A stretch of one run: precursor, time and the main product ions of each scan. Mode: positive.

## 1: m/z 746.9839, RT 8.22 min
226.9459 (I=14),
743.4611 (I=12),
743.5223 (I=13),
744.5127 (I=38),
744.5666 (I=14),
744.8465 (I=54),
744.8882 (I=27),
744.9904 (I=11),
745.1802 (I=95),
746.9860 (I=100)

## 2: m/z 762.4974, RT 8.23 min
101.0715 (I=10),
226.9502 (I=13),
227.9548 (I=12),
306.8968 (I=11),
727.4303 (I=10),
728.5045 (I=100),
729.0066 (I=99),
729.5026 (I=41),
730.0024 (I=12),
759.6791 (I=9)

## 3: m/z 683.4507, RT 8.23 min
156.0964 (I=16),
184.8944 (I=15),
365.1432 (I=28),
366.1401 (I=45),
648.4530 (I=15),
680.4451 (I=99),
680.9412 (I=99),
681.4488 (I=24),
681.9322 (I=28),
683.4503 (I=100)

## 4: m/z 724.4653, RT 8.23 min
90.9765 (I=19),
117.0920 (I=47),
157.1200 (I=18),
244.1679 (I=35),
389.2557 (I=40),
505.3373 (I=23),
563.3773 (I=36),
717.5067 (I=33),
721.5840 (I=47),
724.4653 (I=100)

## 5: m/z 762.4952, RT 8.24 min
216.9196 (I=15),
624.8491 (I=11),
725.4699 (I=14),
727.4884 (I=19),
727.9980 (I=24),
728.5010 (I=100),
729.0028 (I=65),
729.4949 (I=33),
730.0161 (I=29),
730.4978 (I=13)

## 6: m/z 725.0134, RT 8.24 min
117.0910 (I=70),
215.1473 (I=63),
233.1740 (I=45),
244.1632 (I=42),
331.2281 (I=51),
389.2562 (I=45),
447.2943 (I=100),
505.3443 (I=47),
721.9907 (I=43),
723.4591 (I=42)

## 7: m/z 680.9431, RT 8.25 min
337.1046 (I=74),
338.1109 (I=13),
365.1349 (I=100),
366.1364 (I=23),
406.9554 (I=13),
463.2759 (I=10),
677.4094 (I=31),
677.9644 (I=25),
678.4700 (I=34),
680.9446 (I=44)

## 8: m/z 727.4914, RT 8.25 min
99.0797 (I=4),
186.1261 (I=4),
273.1836 (I=3),
302.2121 (I=7),
505.3346 (I=4),
717.5139 (I=6),
724.4630 (I=20),
724.9651 (I=16),
725.4975 (I=10),
727.4916 (I=100)

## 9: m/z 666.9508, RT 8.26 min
87.0425 (I=45),
203.1257 (I=41),
226.9501 (I=47),
325.2030 (I=34),
337.1105 (I=35),
599.4240 (I=100),
600.4234 (I=30),
622.4164 (I=29),
663.4671 (I=28),
664.4455 (I=27)

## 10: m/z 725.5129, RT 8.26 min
81.0325 (I=60),
175.1314 (I=54),
244.1654 (I=62),
331.2145 (I=56),
447.2888 (I=100),
621.4186 (I=95),
679.4562 (I=62),
718.0126 (I=79),
721.9861 (I=75),
722.4856 (I=51)

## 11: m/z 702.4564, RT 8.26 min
214.1159 (I=22),
226.9492 (I=53),
430.9185 (I=35),
669.4316 (I=23),
669.9364 (I=42),
698.9706 (I=23),
699.4660 (I=31),
699.9708 (I=30),
700.4500 (I=23),
702.4512 (I=100)

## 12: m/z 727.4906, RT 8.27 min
115.0744 (I=3),
117.0886 (I=4),
186.1245 (I=3),
244.1675 (I=3),
724.4675 (I=10),
724.9711 (I=7),
725.0063 (I=7),
725.4434 (I=3),
725.4838 (I=4),
727.4911 (I=100)

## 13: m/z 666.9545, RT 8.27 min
87.0446 (I=100),
158.9669 (I=37),
203.1312 (I=32),
226.9452 (I=21),
365.1360 (I=34),
599.4322 (I=53),
600.4214 (I=22),
646.4283 (I=47),
664.4488 (I=24),
666.9498 (I=67)

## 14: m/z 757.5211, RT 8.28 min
117.0917 (I=13),
216.9196 (I=29),
226.9520 (I=37),
724.4544 (I=20),
728.0024 (I=24),
728.4935 (I=27),
728.9226 (I=13),
729.0082 (I=15),
754.4626 (I=15),
757.5157 (I=100)

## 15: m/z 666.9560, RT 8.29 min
87.0435 (I=97),
158.9670 (I=33),
226.9503 (I=76),
283.2645 (I=31),
288.2022 (I=31),
599.4410 (I=34),
646.4335 (I=46),
646.9404 (I=33),
664.4638 (I=68),
666.9525 (I=100)

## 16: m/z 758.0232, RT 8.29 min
158.9617 (I=10),
226.9491 (I=15),
337.1058 (I=5),
365.1339 (I=7),
727.4855 (I=12),
728.4937 (I=10),
729.0134 (I=5),
755.5438 (I=15),
756.5005 (I=7),
758.0227 (I=100)

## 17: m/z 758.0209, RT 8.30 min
216.9258 (I=6),
365.1386 (I=7),
366.1385 (I=5),
727.4980 (I=4),
727.9974 (I=8),
728.4932 (I=4),
754.4743 (I=6),
755.5327 (I=11),
756.0421 (I=7),
758.0184 (I=100)

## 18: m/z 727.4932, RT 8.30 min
117.0891 (I=5),
226.9507 (I=3),
320.8563 (I=3),
337.1025 (I=49),
338.1067 (I=7),
413.2559 (I=3),
724.4640 (I=3),
725.0085 (I=5),
725.9641 (I=6),
727.4926 (I=100)

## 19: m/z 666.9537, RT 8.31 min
87.0417 (I=47),
90.9760 (I=21),
200.1206 (I=40),
229.1452 (I=21),
258.1651 (I=37),
326.2003 (I=25),
362.9249 (I=21),
646.9332 (I=40),
656.4473 (I=22),
666.9615 (I=100)

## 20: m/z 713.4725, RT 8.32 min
325.1969 (I=4),
331.2051 (I=4),
387.2329 (I=3),
680.4598 (I=4),
690.4728 (I=8),
690.9708 (I=4),
710.9938 (I=4),
711.4649 (I=4),
711.4999 (I=5),
713.4736 (I=100)

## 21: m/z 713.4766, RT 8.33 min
87.0441 (I=3),
115.0758 (I=4),
158.9623 (I=3),
661.4457 (I=3),
690.4787 (I=3),
690.9714 (I=3),
710.9772 (I=4),
711.0175 (I=4),
711.4996 (I=8),
713.4760 (I=100)

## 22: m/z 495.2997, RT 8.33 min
90.9737 (I=8),
128.9593 (I=5),
158.9629 (I=5),
216.9252 (I=7),
226.9497 (I=16),
239.1494 (I=4),
311.0057 (I=4),
405.7541 (I=6),
493.5589 (I=5),
495.3009 (I=100)

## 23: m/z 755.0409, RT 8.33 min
117.0906 (I=71),
226.9516 (I=69),
233.1721 (I=59),
337.1101 (I=34),
365.1365 (I=69),
505.3323 (I=48),
563.3768 (I=50),
748.0267 (I=50),
753.4835 (I=46),
755.0508 (I=100)

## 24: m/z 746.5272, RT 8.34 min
99.0802 (I=21),
117.0903 (I=54),
302.2054 (I=20),
505.3462 (I=24),
679.4443 (I=20),
713.4916 (I=26),
713.9824 (I=26),
714.4830 (I=20),
744.4896 (I=21),
744.8486 (I=100)

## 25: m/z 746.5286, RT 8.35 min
101.0951 (I=20),
117.0904 (I=38),
175.1306 (I=29),
186.1234 (I=36),
215.1448 (I=34),
233.1777 (I=25),
244.1656 (I=35),
273.1879 (I=49),
389.2470 (I=27),
744.8427 (I=100)

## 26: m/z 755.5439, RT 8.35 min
99.0808 (I=26),
186.1275 (I=28),
233.1788 (I=25),
244.1656 (I=50),
273.1894 (I=32),
389.2501 (I=30),
747.0386 (I=32),
753.2123 (I=25),
753.5135 (I=26),
755.5468 (I=100)

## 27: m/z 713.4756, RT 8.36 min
87.0434 (I=4),
117.0846 (I=3),
226.9509 (I=4),
389.2496 (I=3),
447.2907 (I=3),
661.4464 (I=2),
690.4624 (I=8),
710.9977 (I=5),
711.4918 (I=7),
713.4730 (I=100)

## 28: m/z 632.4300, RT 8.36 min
99.0828 (I=5),
157.1191 (I=4),
206.1387 (I=5),
224.8803 (I=5),
226.9531 (I=12),
235.1603 (I=7),
430.9128 (I=10),
629.4371 (I=5),
629.7741 (I=5),
632.4340 (I=100)

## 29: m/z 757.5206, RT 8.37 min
117.0911 (I=2),
244.1668 (I=1),
331.2271 (I=1),
389.2492 (I=1),
505.3372 (I=1),
679.4681 (I=1),
747.0357 (I=1),
755.0416 (I=5),
755.5455 (I=6),
757.5203 (I=100)

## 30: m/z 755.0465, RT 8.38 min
117.0910 (I=50),
175.1307 (I=35),
215.1454 (I=33),
273.1874 (I=42),
447.2904 (I=34),
505.3330 (I=49),
563.3845 (I=47),
621.4152 (I=33),
679.4689 (I=38),
755.0440 (I=100)

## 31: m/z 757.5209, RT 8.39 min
117.0896 (I=1),
215.1444 (I=1),
273.1857 (I=1),
331.2235 (I=1),
389.2586 (I=1),
447.2991 (I=1),
747.0393 (I=1),
755.0430 (I=5),
755.5463 (I=4),
757.5204 (I=100)

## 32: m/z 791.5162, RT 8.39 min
108.9317 (I=7),
226.9512 (I=8),
757.0143 (I=8),
757.5201 (I=100),
757.8954 (I=7),
757.9694 (I=9),
758.0210 (I=68),
758.5244 (I=43),
759.0233 (I=11),
788.8789 (I=6)

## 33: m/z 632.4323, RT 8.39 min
158.9642 (I=18),
184.8948 (I=8),
226.9501 (I=29),
273.1656 (I=8),
294.9573 (I=7),
362.9322 (I=10),
430.9166 (I=15),
532.7838 (I=8),
630.4639 (I=9),
632.4308 (I=100)

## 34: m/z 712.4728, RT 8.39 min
226.9516 (I=31),
243.1553 (I=14),
269.0862 (I=15),
593.3005 (I=13),
660.4505 (I=22),
690.4781 (I=30),
709.4359 (I=28),
709.9817 (I=19),
710.4918 (I=20),
712.4659 (I=100)

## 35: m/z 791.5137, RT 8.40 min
173.8111 (I=6),
320.8664 (I=8),
756.5212 (I=13),
757.5222 (I=100),
758.0195 (I=77),
758.4685 (I=6),
758.5219 (I=38),
759.0151 (I=9),
789.4937 (I=6),
789.5242 (I=6)

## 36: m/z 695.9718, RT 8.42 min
87.0442 (I=59),
200.1227 (I=36),
203.1267 (I=20),
226.9496 (I=29),
357.1923 (I=20),
625.9810 (I=19),
675.4515 (I=66),
675.9537 (I=29),
693.4723 (I=23),
695.9811 (I=100)

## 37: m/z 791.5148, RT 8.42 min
226.9531 (I=15),
320.8613 (I=6),
337.1089 (I=6),
756.5165 (I=14),
757.0222 (I=12),
757.5242 (I=100),
757.8928 (I=8),
758.0209 (I=96),
758.5234 (I=34),
759.0265 (I=17)

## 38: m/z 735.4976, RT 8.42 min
87.0439 (I=21),
117.0898 (I=34),
166.1254 (I=23),
175.1318 (I=19),
233.1758 (I=24),
262.1930 (I=24),
698.4532 (I=44),
698.4924 (I=21),
698.9492 (I=41),
735.4866 (I=100)

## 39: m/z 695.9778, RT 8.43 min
87.0437 (I=75),
158.9630 (I=24),
200.1204 (I=29),
216.9250 (I=25),
226.9516 (I=38),
258.1654 (I=23),
675.4501 (I=38),
675.9454 (I=29),
693.4649 (I=42),
695.9741 (I=100)

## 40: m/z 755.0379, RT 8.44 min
157.1033 (I=32),
175.1344 (I=50),
215.1473 (I=38),
273.1859 (I=34),
302.2126 (I=32),
447.2903 (I=34),
563.3746 (I=31),
621.4120 (I=40),
720.9930 (I=37),
755.0438 (I=100)

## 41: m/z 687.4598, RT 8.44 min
87.0443 (I=100),
175.1300 (I=15),
184.8823 (I=14),
200.1222 (I=19),
226.9527 (I=12),
316.7057 (I=17),
573.3490 (I=13),
684.4123 (I=26),
685.4278 (I=13),
687.4567 (I=21)

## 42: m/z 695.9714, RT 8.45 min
87.0433 (I=100),
145.0850 (I=36),
229.1427 (I=26),
337.1071 (I=19),
420.8845 (I=25),
675.4583 (I=20),
675.9559 (I=25),
692.4778 (I=23),
693.4506 (I=26),
695.9688 (I=98)

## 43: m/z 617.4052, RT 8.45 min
206.1418 (I=6),
337.1006 (I=7),
583.1511 (I=3),
594.9116 (I=6),
614.3912 (I=5),
614.9321 (I=4),
615.4236 (I=4),
615.4821 (I=7),
615.5707 (I=6),
617.4070 (I=100)

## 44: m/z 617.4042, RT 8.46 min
90.9758 (I=7),
157.1215 (I=6),
226.9517 (I=5),
582.3626 (I=3),
595.4060 (I=4),
614.3906 (I=3),
615.4464 (I=7),
615.4859 (I=8),
615.5947 (I=6),
617.4092 (I=100)

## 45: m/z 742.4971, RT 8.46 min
87.0438 (I=9),
101.0947 (I=9),
115.0743 (I=14),
117.0903 (I=10),
175.1360 (I=8),
302.2039 (I=8),
447.2946 (I=11),
719.4953 (I=9),
740.5203 (I=8),
742.4981 (I=100)

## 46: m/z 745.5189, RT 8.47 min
117.0893 (I=7),
175.1309 (I=8),
186.1255 (I=6),
226.9498 (I=7),
272.1757 (I=6),
742.4940 (I=100),
742.9958 (I=84),
743.5040 (I=42),
743.9993 (I=18),
745.5109 (I=39)

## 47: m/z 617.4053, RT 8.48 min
158.9635 (I=5),
206.1350 (I=5),
218.9187 (I=3),
293.2087 (I=5),
594.8992 (I=4),
614.9366 (I=6),
615.3848 (I=5),
615.4315 (I=6),
615.4730 (I=4),
617.4072 (I=100)

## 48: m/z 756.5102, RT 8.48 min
216.9230 (I=4),
244.1638 (I=4),
273.1826 (I=3),
387.2365 (I=3),
389.2502 (I=4),
447.2880 (I=3),
753.4647 (I=3),
754.0344 (I=6),
754.5330 (I=5),
756.5102 (I=100)

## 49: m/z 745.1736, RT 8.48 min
117.0908 (I=5),
186.1237 (I=4),
679.4648 (I=4),
719.5023 (I=5),
719.9946 (I=5),
742.4976 (I=100),
742.9975 (I=78),
743.4985 (I=43)

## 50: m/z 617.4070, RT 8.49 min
99.0819 (I=10),
157.1222 (I=6),
158.9609 (I=6),
336.9172 (I=6),
337.1043 (I=8),
338.1127 (I=7),
614.9371 (I=8),
615.4640 (I=9),
615.6056 (I=6),
617.4063 (I=100)

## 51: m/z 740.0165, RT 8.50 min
117.0929 (I=59),
157.1217 (I=42),
267.1795 (I=42),
583.3922 (I=46),
719.5024 (I=57),
719.9868 (I=69),
720.5046 (I=75),
736.4645 (I=57),
737.4890 (I=100),
740.0250 (I=60)

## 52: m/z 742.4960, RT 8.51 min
87.0436 (I=4),
258.1740 (I=2),
679.4604 (I=2),
719.4907 (I=5),
720.0032 (I=6),
720.4852 (I=2),
738.5153 (I=2),
740.0237 (I=4),
740.5245 (I=2),
742.4999 (I=100)

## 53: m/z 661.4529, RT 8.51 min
184.8898 (I=14),
226.9509 (I=7),
235.1594 (I=3),
252.8752 (I=7),
264.1830 (I=3),
320.8601 (I=3),
623.3843 (I=4),
658.4153 (I=4),
658.9719 (I=5),
661.4496 (I=100)

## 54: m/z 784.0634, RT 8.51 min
117.0878 (I=25),
175.1368 (I=43),
184.8878 (I=49),
226.9489 (I=51),
233.1756 (I=36),
291.2143 (I=25),
365.1353 (I=23),
503.3352 (I=27),
775.5483 (I=31),
784.0601 (I=100)

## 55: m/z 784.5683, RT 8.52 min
117.0927 (I=42),
175.1271 (I=30),
226.9510 (I=42),
273.1882 (I=29),
302.2109 (I=21),
389.2529 (I=23),
418.2917 (I=27),
447.2923 (I=28),
775.5314 (I=22),
784.5751 (I=100)

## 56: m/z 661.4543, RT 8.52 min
184.8895 (I=6),
226.9495 (I=3),
233.1709 (I=4),
235.1580 (I=4),
320.8574 (I=3),
344.8018 (I=3),
524.8146 (I=3),
659.4363 (I=5),
659.4819 (I=4),
661.4512 (I=100)

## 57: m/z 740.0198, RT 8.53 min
87.0434 (I=79),
226.9496 (I=39),
447.2935 (I=34),
467.3154 (I=42),
496.8396 (I=34),
690.9778 (I=32),
719.4804 (I=38),
719.9950 (I=99),
737.4948 (I=100),
738.4906 (I=41)

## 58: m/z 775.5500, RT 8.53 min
101.0955 (I=41),
117.0919 (I=67),
175.1337 (I=87),
186.1235 (I=100),
215.1461 (I=79),
233.1723 (I=42),
244.1657 (I=48),
273.1865 (I=49),
621.4285 (I=41),
742.5003 (I=34)

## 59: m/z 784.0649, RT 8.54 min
117.0895 (I=20),
175.1338 (I=22),
226.9489 (I=18),
244.1644 (I=20),
302.2090 (I=21),
447.2914 (I=24),
505.3327 (I=18),
621.4226 (I=24),
679.4578 (I=17),
784.0586 (I=100)

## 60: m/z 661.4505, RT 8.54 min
81.0301 (I=4),
184.8893 (I=12),
226.9479 (I=6),
293.2071 (I=3),
320.8613 (I=7),
321.8896 (I=3),
344.8640 (I=3),
658.4056 (I=3),
658.9651 (I=5),
661.4540 (I=100)

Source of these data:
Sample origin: Homo sapiens
MS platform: maXis
Preparation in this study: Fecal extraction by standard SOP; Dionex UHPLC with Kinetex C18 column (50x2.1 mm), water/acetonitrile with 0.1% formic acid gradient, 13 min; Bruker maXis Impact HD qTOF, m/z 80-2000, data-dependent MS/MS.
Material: feces
Dataset: Danone fermentation study
